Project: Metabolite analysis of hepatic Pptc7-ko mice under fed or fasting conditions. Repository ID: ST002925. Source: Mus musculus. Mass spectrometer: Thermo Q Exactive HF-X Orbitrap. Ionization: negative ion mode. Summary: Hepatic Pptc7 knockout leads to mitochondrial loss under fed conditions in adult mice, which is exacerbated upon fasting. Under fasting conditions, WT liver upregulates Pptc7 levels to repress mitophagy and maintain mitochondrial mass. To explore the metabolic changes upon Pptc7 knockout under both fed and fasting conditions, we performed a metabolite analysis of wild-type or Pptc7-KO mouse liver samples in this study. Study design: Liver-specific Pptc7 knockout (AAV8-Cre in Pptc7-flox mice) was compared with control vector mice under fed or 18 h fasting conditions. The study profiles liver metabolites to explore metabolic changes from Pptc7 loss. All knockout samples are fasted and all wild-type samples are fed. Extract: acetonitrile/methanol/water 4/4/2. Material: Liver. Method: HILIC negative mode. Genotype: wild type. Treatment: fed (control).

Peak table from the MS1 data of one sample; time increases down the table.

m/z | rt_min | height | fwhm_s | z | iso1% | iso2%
483.3156 | 0.45 | 2.2e6 | 2 | - | - | -
460.3113 | 0.45 | 1.7e6 | 2 | - | - | -
224.0563 | 0.45 | 1.5e6 | 3 | - | - | -
435.2051 | 0.45 | 1.2e6 | 3 | - | - | -
565.2844 | 0.45 | 1.1e6 | 2 | - | - | -
475.2491 | 0.45 | 6.4e5 | 3 | - | - | -
275.0057 | 0.45 | 3.4e6 | 4 | - | - | -
361.1330 | 0.45 | 2.9e6 | 2 | - | - | -
437.2583 | 0.45 | 2.9e6 | 2 | - | - | -
602.4822 | 0.45 | 2.2e6 | 3 | - | - | -
464.2702 | 0.45 | 1.9e6 | 8 | - | - | -
491.2839 | 0.45 | 1.1e6 | 3 | - | - | -
167.9312 | 0.45 | 8.5e5 | 28 | - | - | -
146.9077 | 0.45 | 8.1e5 | 29 | - | - | -
521.2661 | 0.46 | 5.8e6 | 2 | 1 | 34 | -
505.2199 | 0.46 | 5.6e6 | 2 | - | - | -
254.9611 | 0.46 | 5.1e6 | 30 | - | - | -
695.3129 | 0.46 | 4.4e6 | 2 | - | - | -
465.1989 | 0.46 | 4.1e6 | 2 | - | - | -
279.1273 | 0.46 | 3.4e6 | 2 | - | - | -
276.0006 | 0.46 | 2.5e6 | 3 | - | - | -
85.0034 | 0.46 | 2.4e6 | 7 | - | - | -
509.3308 | 0.46 | 1.7e6 | 3 | - | - | -
217.8780 | 0.46 | 1.5e6 | 4 | - | - | -
495.3152 | 0.46 | 1.5e6 | 2 | - | - | -
553.3207 | 0.46 | 1.5e6 | 2 | - | - | -
586.4515 | 0.46 | 1.4e6 | 2 | - | - | -
493.3001 | 0.46 | 8.0e5 | 3 | - | - | -
507.3150 | 0.46 | 7.3e5 | 2 | - | - | -
225.9944 | 0.46 | 6.6e5 | 2 | - | - | -
403.2646 | 0.47 | 5.0e6 | 3 | 1 | 31 | -
162.9818 | 0.47 | 4.8e6 | 29 | - | - | -
94.9797 | 0.47 | 4.4e6 | 5 | - | - | -
443.2474 | 0.47 | 3.8e6 | 2 | - | - | -
91.0212 | 0.47 | 3.4e6 | 3 | - | - | -
135.9702 | 0.47 | 2.9e6 | 34 | - | - | -
466.2854 | 0.47 | 2.2e6 | 3 | - | - | -
572.4358 | 0.47 | 2.2e6 | 2 | - | - | -
241.0567 | 0.47 | 2.0e6 | 4 | - | - | -
569.2866 | 0.47 | 1.9e6 | 3 | - | - | -
149.0089 | 0.47 | 1.9e6 | 3 | - | - | -
224.0275 | 0.47 | 1.8e6 | 4 | - | - | -
446.2583 | 0.47 | 1.6e6 | 4 | - | - | -
136.9905 | 0.47 | 1.5e6 | 8 | - | - | -
166.0399 | 0.47 | 1.3e6 | 2 | - | - | -
453.2528 | 0.47 | 1.2e6 | 2 | - | - | -
155.9462 | 0.47 | 1.2e6 | 5 | - | - | -
365.9602 | 0.47 | 1.1e6 | 2 | - | - | -
273.0441 | 0.47 | 1.1e6 | 5 | - | - | -
93.0005 | 0.47 | 1.1e6 | 2 | - | - | -
241.1445 | 0.47 | 1.1e6 | 2 | - | - | -
235.9735 | 0.47 | 9.7e5 | 30 | - | - | -
197.9628 | 0.47 | 7.5e5 | 8 | - | - | -
132.8670 | 0.47 | 6.9e5 | 5 | - | - | -
333.1529 | 0.48 | 5.5e6 | 2 | - | - | -
84.9503 | 0.48 | 3.7e6 | 17 | - | - | -
344.0301 | 0.48 | 3.3e6 | 2 | - | - | -
511.2737 | 0.48 | 3.3e6 | 5 | 1 | 28 | -
495.2787 | 0.48 | 3.2e6 | 4 | - | - | -
449.1813 | 0.48 | 3.2e6 | 2 | - | - | -
632.4934 | 0.48 | 2.8e6 | 2 | - | - | -
337.1860 | 0.48 | 2.7e6 | 2 | - | - | -
247.1703 | 0.48 | 2.5e6 | 4 | - | - | -
493.2629 | 0.48 | 1.8e6 | 6 | - | - | -
253.0893 | 0.48 | 1.7e6 | 2 | - | - | -
319.9760 | 0.48 | 1.4e6 | 3 | - | - | -
148.9695 | 0.48 | 1.3e6 | 29 | - | - | -
287.9944 | 0.48 | 1.2e6 | 6 | - | - | -
373.0452 | 0.48 | 1.0e6 | 2 | - | - | -
539.2695 | 0.48 | 8.9e5 | 4 | - | - | -
146.8495 | 0.48 | 7.4e5 | 5 | - | - | -
361.1873 | 0.49 | 5.1e6 | 2 | - | - | -
567.3005 | 0.49 | 4.7e6 | 3 | 1 | 35 | -
374.7236 | 0.49 | 4.1e6 | 2 | - | - | -
358.2128 | 0.49 | 3.9e6 | 3 | - | - | -
314.0528 | 0.49 | 3.2e6 | 3 | - | - | -
374.7771 | 0.49 | 2.8e6 | 2 | - | - | -
281.1428 | 0.49 | 2.7e6 | 3 | - | - | -
420.2495 | 0.49 | 2.5e6 | 4 | - | - | -
339.9782 | 0.49 | 1.8e6 | 3 | - | - | -
305.2158 | 0.49 | 1.6e6 | 3 | - | - | -
489.2781 | 0.49 | 1.6e6 | 3 | - | - | -
425.2216 | 0.49 | 1.4e6 | 2 | - | - | -
543.2972 | 0.49 | 1.3e6 | 3 | - | - | -
299.0269 | 0.49 | 1.2e6 | 4 | - | - | -
114.9333 | 0.49 | 7.9e5 | 6 | - | - | -
351.1836 | 0.49 | 7.5e5 | 3 | - | - | -
431.8348 | 0.49 | 7.3e5 | 3 | - | - | -
208.0725 | 0.49 | 6.7e5 | 6 | - | - | -
173.9569 | 0.50 | 4.2e6 | 31 | 1 | 18 | -
303.9990 | 0.50 | 2.7e6 | 3 | - | - | -
371.9654 | 0.50 | 2.6e6 | 2 | - | - | -
166.9779 | 0.50 | 2.5e6 | 4 | - | - | -
326.0859 | 0.50 | 2.3e6 | 2 | - | - | -
297.1128 | 0.50 | 2.3e6 | 3 | - | - | -
407.0803 | 0.50 | 2.2e6 | 3 | - | - | -
376.5957 | 0.50 | 2.0e6 | 3 | - | - | -
240.0593 | 0.50 | 2.0e6 | 4 | - | - | -
291.2000 | 0.50 | 1.9e6 | 2 | - | - | -
153.0186 | 0.50 | 1.7e6 | 3 | - | - | -
